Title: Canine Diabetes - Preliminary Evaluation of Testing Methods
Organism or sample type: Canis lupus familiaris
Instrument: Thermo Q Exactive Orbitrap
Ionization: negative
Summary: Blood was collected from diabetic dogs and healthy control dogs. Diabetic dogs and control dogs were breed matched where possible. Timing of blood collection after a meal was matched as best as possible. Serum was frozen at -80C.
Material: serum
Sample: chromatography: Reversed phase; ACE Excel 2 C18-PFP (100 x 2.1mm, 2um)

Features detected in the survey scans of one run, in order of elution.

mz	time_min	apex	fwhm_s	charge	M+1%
201.1133	8.87	1.0e5	3	-	-
195.0662	8.88	2.7e5	2	1	10
269.1029	8.88	1.1e5	2	1	19
197.9632	8.88	9.4e4	47	-	-
374.1277	8.88	3.3e5	3	1	19
135.0453	8.88	1.2e5	3	-	-
170.9443	8.88	9.3e4	49	-	-
261.1342	8.89	3.8e5	2	1	14
280.9930	8.89	8.5e4	2	1	12
236.0928	8.90	1.3e5	2	1	15
175.0974	8.90	1.3e5	4	1	9
246.0883	8.90	8.8e4	2	1	16
92.0250	8.91	1.9e5	73	-	-
289.1657	8.92	6.8e4	2	1	11
361.2232	8.93	2.2e5	3	1	21
337.0388	8.93	2.1e5	3	1	17
165.0192	8.93	6.8e4	31	-	-
163.0401	8.93	1.3e5	2	-	-
159.0664	8.94	1.3e5	2	1	9
115.0764	8.94	1.1e5	2	1	8
98.0245	8.96	8.7e4	11	-	-
291.0908	8.96	2.3e5	5	1	14
189.1132	8.98	7.4e4	2	1	10
171.1028	8.98	8.5e4	2	1	12
146.9661	8.99	7.9e4	37	-	-
185.0818	9.00	9.8e4	4	1	10
231.1236	9.00	9.7e4	2	1	12
129.9758	9.01	1.3e5	32	-	-
206.0457	9.01	7.8e4	2	-	-
289.0387	9.02	6.8e4	3	1	14
104.9537	9.02	1.9e5	52	-	-
173.0820	9.02	8.4e4	5	1	11
102.9566	9.03	5.1e5	51	-	-
264.1240	9.03	1.2e5	2	1	13
92.9276	9.03	8.5e4	26	-	-
93.0075	9.04	1.1e5	3	-	-
399.1295	9.04	7.4e4	3	1	19
203.1289	9.04	9.2e4	2	1	11
98.0244	9.04	7.3e4	1	-	-
234.0302	9.06	8.5e4	3	-	-
244.0589	9.06	3.6e5	3	1	11
157.0870	9.06	9.7e4	3	-	-
306.0295	9.06	8.0e4	3	1	12
199.0975	9.07	1.1e5	3	1	14
219.1138	9.07	8.3e4	2	1	16
98.0245	9.07	7.8e4	14	-	-
224.0928	9.08	2.8e5	2	1	13
210.0771	9.08	8.5e4	2	1	10
149.0243	9.08	6.8e4	18	-	-
453.1766	9.09	9.2e4	2	1	30
145.0870	9.09	2.8e5	4	1	9
385.1502	9.09	8.9e4	2	1	24
248.9604	9.11	2.0e5	52	-	-
93.0075	9.11	1.1e5	5	-	-
387.1660	9.12	1.6e5	2	1	16
93.0074	9.14	9.8e4	1	-	-
234.0962	9.14	1.3e5	2	1	18
174.0560	9.15	7.8e4	2	-	-
299.0648	9.15	7.5e4	2	1	16
333.1553	9.17	5.7e5	2	1	18
249.0127	9.17	1.1e5	3	1	10
334.1329	9.17	1.1e5	4	1	14
203.1289	9.17	7.5e4	2	-	-
232.0226	9.18	2.6e5	3	1	10
181.0540	9.18	2.0e5	4	1	9
120.0455	9.18	1.2e5	3	-	-
221.9938	9.18	9.9e4	3	-	-
541.2649	9.18	8.5e4	2	1	29
212.0022	9.18	5.3e5	5	1	9
241.1081	9.18	1.2e5	2	1	14
362.0881	9.19	1.5e5	2	1	20
319.1298	9.19	1.6e5	2	1	20
387.1660	9.19	9.8e4	2	1	25
313.0807	9.20	2.0e5	2	1	16
200.1292	9.21	5.5e5	2	1	11
283.1185	9.21	7.6e4	4	1	19
418.1383	9.21	1.1e5	2	1	26
243.1235	9.22	2.3e5	2	1	15
514.2841	9.22	2.1e5	5	1	31
291.0906	9.22	1.3e5	4	1	14
271.0499	9.22	2.0e5	2	-	-
308.0209	9.22	2.0e5	4	1	15
119.9470	9.22	1.3e5	37	-	-
277.0667	9.22	1.1e5	2	-	-
159.1026	9.22	7.9e4	14	-	-
96.9597	9.22	7.6e4	18	-	-
347.1245	9.23	1.2e5	2	1	20
334.0244	9.24	1.3e5	2	1	17
262.0254	9.24	1.3e5	2	1	13
340.0410	9.24	7.9e4	2	1	15
213.0745	9.28	7.9e4	3	-	-
232.9946	9.30	2.9e5	4	1	10
216.9975	9.30	9.2e4	6	-	-
126.9951	9.32	7.1e4	4	-	-
259.1185	9.32	1.2e5	3	1	16
225.0768	9.32	9.9e4	2	1	13
357.1011	9.33	1.0e5	3	-	-
88.9877	9.33	2.4e5	6	-	-
175.9594	9.33	1.8e5	141	-	-
199.0968	9.33	1.2e5	8	1	9
79.9564	9.34	8.2e4	2	-	-
158.9786	9.34	2.1e5	141	-	-
242.9433	9.35	5.9e5	140	-	-
176.9603	9.35	7.4e4	141	-	-
286.0728	9.35	1.5e5	2	1	12
197.0821	9.35	1.1e5	2	-	-
279.0330	9.36	1.7e5	4	1	18
248.9895	9.36	7.1e4	5	-	-
243.1237	9.36	1.2e5	3	-	-
178.9489	9.37	1.2e5	141	-	-
268.9886	9.38	8.1e4	4	-	-
334.9816	9.38	4.0e5	6	1	11
396.9517	9.38	1.6e5	5	-	-
200.0924	9.38	1.4e5	3	-	-
283.9849	9.39	1.3e5	8	-	-
297.0046	9.39	1.8e5	4	-	-
399.0213	9.39	1.1e5	3	1	13
79.9565	9.40	3.1e5	5	-	-
278.9632	9.40	1.2e5	3	-	-
411.0728	9.40	1.2e5	4	1	25
482.9733	9.40	7.5e4	3	-	-
267.9981	9.40	1.9e5	5	-	-
199.3001	9.40	1.1e5	1	-	-
256.9657	9.41	4.4e5	5	1	9
217.0173	9.41	4.3e5	9	1	11
451.0143	9.41	1.2e5	3	-	-
348.1486	9.41	9.6e4	3	-	-
318.9360	9.41	9.2e4	4	-	-
295.1552	9.41	1.1e5	2	-	-
344.9372	9.41	1.0e5	5	-	-
243.1240	9.43	7.8e4	3	-	-
196.0073	9.43	1.1e5	6	-	-
197.0822	9.44	9.6e4	2	-	-
200.9868	9.44	8.3e4	8	-	-
214.1448	9.46	6.1e5	2	1	13
151.0400	9.46	9.9e4	2	-	-
169.0869	9.46	7.0e4	6	-	-
182.9885	9.47	3.5e5	4	1	4
343.2123	9.47	2.7e5	5	-	-
258.9156	9.47	8.0e4	88	-	-
228.9941	9.47	8.9e4	4	-	-
98.0244	9.48	7.1e4	17	-	-
93.0075	9.49	1.1e5	16	-	-
227.0925	9.50	3.0e5	3	1	12
385.1615	9.51	4.4e5	2	1	18
230.0854	9.51	8.2e4	2	1	16
417.1584	9.52	9.4e4	4	1	25
221.0817	9.53	1.8e5	2	1	14
676.3371	9.54	1.7e5	2	1	36
403.1607	9.54	7.1e4	2	1	16
269.1030	9.54	1.7e5	2	1	15
189.0169	9.54	8.4e4	2	-	-
93.0075	9.55	1.1e5	2	-	-
201.0226	9.55	6.2e5	5	1	9
121.0295	9.55	3.0e5	4	1	6
245.1393	9.56	9.9e4	2	1	13
245.0123	9.56	2.9e5	4	1	11
439.1972	9.56	9.1e4	2	1	26
266.9233	9.57	7.4e4	5	-	-
243.1236	9.58	1.6e5	2	1	13
225.0768	9.58	2.8e5	2	1	14
157.0870	9.58	1.2e5	3	1	12
512.2684	9.59	1.6e5	3	1	29
252.8997	9.60	1.1e5	5	-	-
267.1350	9.60	1.1e5	2	1	14
250.9017	9.60	1.1e5	5	-	-
93.0075	9.61	1.0e5	3	-	-
403.1620	9.61	1.4e5	2	1	23
357.1012	9.62	1.4e5	5	1	20
343.2124	9.64	1.2e5	3	1	18
453.1765	9.65	9.2e4	2	1	26
92.9276	9.65	7.3e4	21	-	-
157.0870	9.69	9.6e4	4	1	13
159.1026	9.69	4.7e5	3	1	9
167.1295	9.69	1.9e5	2	-	-
189.1132	9.69	9.7e4	14	-	-
114.9898	9.69	6.7e4	142	-	-
237.1132	9.70	1.5e5	2	1	16
145.0503	9.70	1.4e5	4	1	7
422.1391	9.71	9.0e4	2	1	23
93.0075	9.71	1.1e5	2	-	-
171.1027	9.72	9.7e4	16	-	-
205.0539	9.73	1.7e5	4	1	11
257.1394	9.73	7.1e4	3	1	25
270.1168	9.74	2.4e5	2	1	20
313.0363	9.77	2.7e5	5	-	-
393.1947	9.77	7.3e4	3	1	23
234.9837	9.79	6.9e4	4	-	-
273.1344	9.79	6.8e4	2	1	15
197.9631	9.79	8.8e4	30	-	-
246.9738	9.80	8.0e4	5	-	-
245.1393	9.81	7.0e4	3	1	16
98.0245	9.81	7.4e4	18	-	-
253.0979	9.82	6.9e4	2	-	-
411.2388	9.83	7.3e4	2	1	27
192.9285	9.84	8.2e4	37	-	-
146.9661	9.84	8.4e4	24	-	-
140.9862	9.85	1.4e5	105	-	-
243.0331	9.85	1.1e5	5	-	-
223.0952	9.85	1.7e5	2	1	11
129.9758	9.85	1.5e5	30	-	-
119.9470	9.85	1.3e5	28	-	-
274.1118	9.85	1.1e5	3	1	14
307.0314	9.88	1.9e5	4	1	13
407.2073	9.88	1.2e5	2	1	22
214.1448	9.89	2.5e5	2	1	12
170.9443	9.89	9.3e4	33	-	-
109.0406	9.90	1.4e5	3	-	-
122.0362	9.90	9.6e4	2	-	-
107.0361	9.90	9.0e4	2	-	-
92.9276	9.90	7.3e4	11	-	-
247.0102	9.90	7.1e4	5	1	12
106.0409	9.90	4.9e5	2	1	6
211.0975	9.90	2.2e5	2	1	12
215.0390	9.90	9.4e4	5	1	13
136.0517	9.90	7.2e4	2	-	-
297.0491	9.91	1.9e5	2	1	15
185.0720	9.91	1.5e5	2	1	14
183.0662	9.91	7.7e4	2	-	-
93.0075	9.92	1.1e5	7	-	-
443.1559	9.92	9.1e4	2	1	27
225.1131	9.92	1.7e5	2	1	13
98.0244	9.92	7.4e4	7	-	-
88.9877	9.93	2.4e5	2	-	-
207.0695	9.93	1.1e5	4	1	15
213.0227	9.93	5.9e5	5	1	11
343.2123	9.93	1.7e5	2	1	19
235.0950	9.94	1.6e5	2	1	13
321.0436	9.94	1.1e5	4	1	16
298.8880	9.95	3.9e5	6	1	8
146.9234	9.96	9.3e4	35	-	-
347.1246	9.97	4.0e5	3	1	18
209.0368	9.97	3.8e5	2	1	10
305.0880	9.97	2.0e5	2	1	18
241.1080	9.97	1.3e5	2	1	14
134.0611	9.97	9.4e4	4	-	-
199.0974	9.97	9.0e4	3	1	12
178.0509	9.97	2.8e5	2	-	-
226.0271	9.97	2.4e5	3	1	8
277.0241	9.97	1.4e5	2	1	11
140.0432	9.97	5.7e5	3	-	-
88.9876	9.98	4.6e5	1	-	-
107.0360	9.98	1.4e5	1	-	-
145.0517	9.98	1.4e5	1	-	-
120.0571	9.98	9.5e4	3	-	-
111.0199	9.98	8.4e4	1	-	-
107.0249	9.98	8.2e4	1	-	-
301.0623	9.98	6.8e4	1	1	18
444.1575	9.99	8.9e4	1	-	-
582.2711	9.99	7.1e4	2	1	28
88.9876	10.00	4.1e5	2	-	-
255.1601	10.00	2.1e5	2	-	-
122.0360	10.00	1.9e5	1	-	-
495.2713	10.00	1.1e5	1	1	37
660.3418	10.00	9.6e4	2	-	-
407.9881	10.00	2.7e5	2	-	-
245.0565	10.00	9.2e4	2	-	-
364.1638	10.00	9.0e4	3	-	-
400.0774	10.00	8.7e4	2	-	-
405.9916	10.00	4.7e5	2	-	-
378.0953	10.00	3.6e5	2	1	17
645.1975	10.00	3.5e5	2	1	35
350.1115	10.00	1.5e5	3	-	-
817.3929	10.00	1.5e5	2	1	38
98.9954	10.00	8.3e4	2	-	-
326.1247	10.01	5.7e5	2	1	19
107.0496	10.01	4.4e5	2	1	6
886.3360	10.01	3.4e5	2	1	40
880.3192	10.01	3.0e5	2	1	57
426.0491	10.01	1.7e5	3	-	-
651.2155	10.01	1.4e5	3	-	-
896.2921	10.01	8.1e4	1	-	-
376.1067	10.01	1.5e5	3	-	-
152.0467	10.01	1.4e5	2	-	-
599.2021	10.01	9.0e4	1	-	-
213.1129	10.01	2.2e5	2	-	-
651.1407	10.01	1.2e5	2	-	-
361.1515	10.01	1.2e5	2	-	-
586.2340	10.01	7.7e4	2	-	-
158.8466	10.01	6.9e4	2	-	-
228.1602	10.02	5.0e5	2	1	17
88.9876	10.02	3.6e5	1	-	-
109.0406	10.02	3.4e5	1	-	-
107.0361	10.02	3.0e5	1	-	-
164.8362	10.02	3.0e5	2	-	-
122.0359	10.02	2.9e5	1	-	-
145.0519	10.02	2.3e5	1	-	-
222.1131	10.02	2.2e5	2	-	-
136.0517	10.02	2.1e5	1	-	-
131.0362	10.02	1.9e5	1	-	-
148.0515	10.02	1.7e5	1	-	-
134.0361	10.02	1.6e5	1	-	-
108.0201	10.02	1.5e5	1	-	-
110.0358	10.02	1.4e5	1	-	-
367.2131	10.02	1.3e5	2	-	-
175.0620	10.02	1.1e5	2	-	-
406.9943	10.02	1.1e5	1	-	-
121.0520	10.02	1.0e5	2	-	-
107.0442	10.02	8.8e4	1	-	-
110.0246	10.02	8.1e4	2	-	-
155.0714	10.02	8.0e4	4	-	-
118.0411	10.02	8.0e4	2	-	-
154.0621	10.02	7.1e4	1	-	-
155.0462	10.02	7.1e4	2	-	-
141.0306	10.02	7.0e4	2	-	-
117.0200	10.02	6.8e4	2	-	-
394.1104	10.02	6.8e4	2	-	-
283.1175	10.02	1.6e5	2	-	-
338.0777	10.02	6.2e5	3	1	21
416.0938	10.02	4.3e5	4	1	18
365.0961	10.02	2.2e5	3	-	-
193.0902	10.02	9.0e4	5	-	-
478.0644	10.03	1.5e5	4	-	-
400.0483	10.03	7.5e4	2	-	-
406.0658	10.03	7.3e4	2	-	-
173.1182	10.03	5.2e5	3	1	11
239.0924	10.03	5.8e5	2	1	14
351.0181	10.03	2.4e5	3	1	21
239.0019	10.03	9.1e4	4	-	-
93.0074	10.04	1.2e5	123	-	-
211.0974	10.05	1.0e5	3	-	-
269.1395	10.05	7.8e4	4	1	21
232.1011	10.05	1.9e5	2	1	12
260.1137	10.05	7.1e4	2	-	-
347.2437	10.06	2.7e5	2	1	19
405.1917	10.07	1.3e5	2	1	23
395.1629	10.07	1.1e5	2	1	24
249.0225	10.08	4.6e5	2	1	13
89.0241	10.08	2.0e5	124	-	-
178.0509	10.08	9.8e4	2	-	-
415.1975	10.09	9.9e4	2	1	25
361.1404	10.09	9.6e4	2	1	21
207.0695	10.09	1.1e5	6	1	16
357.1013	10.10	4.0e5	4	1	17
253.0175	10.10	9.3e4	6	1	15
158.9785	10.10	1.8e5	84	-	-
164.9272	10.11	5.2e5	51	-	-
257.1394	10.11	4.8e5	2	1	14
180.9730	10.11	3.7e5	83	-	-
197.9631	10.11	9.1e4	50	-	-
102.9566	10.11	5.0e5	51	-	-
166.9243	10.12	1.7e5	83	-	-
209.1183	10.13	1.4e5	2	1	13
143.0353	10.14	8.4e4	3	-	-
485.1777	10.14	7.5e4	2	1	23
305.1605	10.15	8.6e4	2	1	18
244.9948	10.15	1.7e5	5	1	11
232.9146	10.15	8.5e4	50	-	-
309.1013	10.15	7.5e4	5	1	16
391.1894	10.16	1.2e5	4	1	23
163.1128	10.18	2.9e5	2	1	11
231.1001	10.18	1.7e5	2	1	18
275.0900	10.18	1.3e5	2	1	13
276.1272	10.19	7.7e4	4	1	16
310.9309	10.20	1.2e5	50	-	-
104.9537	10.21	1.8e5	51	-	-
223.0975	10.21	9.9e4	2	1	16
173.1182	10.21	7.6e4	2	-	-
313.1114	10.21	9.2e4	5	1	18
386.1641	10.22	9.8e4	2	1	25
215.1287	10.23	7.4e4	2	-	-
146.9611	10.24	1.8e5	83	-	-
272.1501	10.24	8.7e4	2	1	14
347.2437	10.24	2.2e5	2	1	18
498.2895	10.25	2.0e5	3	1	30
347.1531	10.25	9.6e4	5	1	21
242.9433	10.25	5.0e5	83	-	-
159.1026	10.25	4.2e5	4	1	9
178.9489	10.25	1.0e5	84	-	-
164.9570	10.25	8.8e4	51	-	-
317.1604	10.25	7.3e4	2	-	-
138.0197	10.28	3.2e5	3	1	6
319.1299	10.30	1.8e5	2	1	23
213.1132	10.30	3.3e5	3	1	12
244.9947	10.31	1.4e5	5	1	10
304.9139	10.31	1.1e5	51	1	5
185.1183	10.31	8.5e4	2	-	-
215.1286	10.31	8.0e4	5	1	14
271.1550	10.32	1.0e5	2	1	20
225.1132	10.33	3.8e5	2	1	14
259.1549	10.34	2.7e5	2	1	15
437.2155	10.34	1.1e5	2	1	27
209.0853	10.36	1.4e5	5	1	11
449.2755	10.38	1.4e5	2	1	23
373.1874	10.38	8.8e4	2	1	22
375.1671	10.39	1.8e5	2	1	21
225.1131	10.42	1.7e5	2	1	15
211.0975	10.42	1.4e5	2	1	10
98.0245	10.43	9.2e4	74	-	-
88.0036	10.43	1.4e5	77	-	-
111.0200	10.43	9.6e4	78	-	-
95.0248	10.43	8.6e4	12	-	-
223.0974	10.44	1.1e5	3	-	-
237.1107	10.44	7.5e4	2	-	-
248.1290	10.44	4.1e5	2	1	17
373.1687	10.44	2.9e5	4	1	20
229.0537	10.45	8.8e4	6	1	13
227.1288	10.46	1.7e5	4	1	15
439.2467	10.47	2.2e5	2	1	24
429.2128	10.48	7.1e4	2	1	23
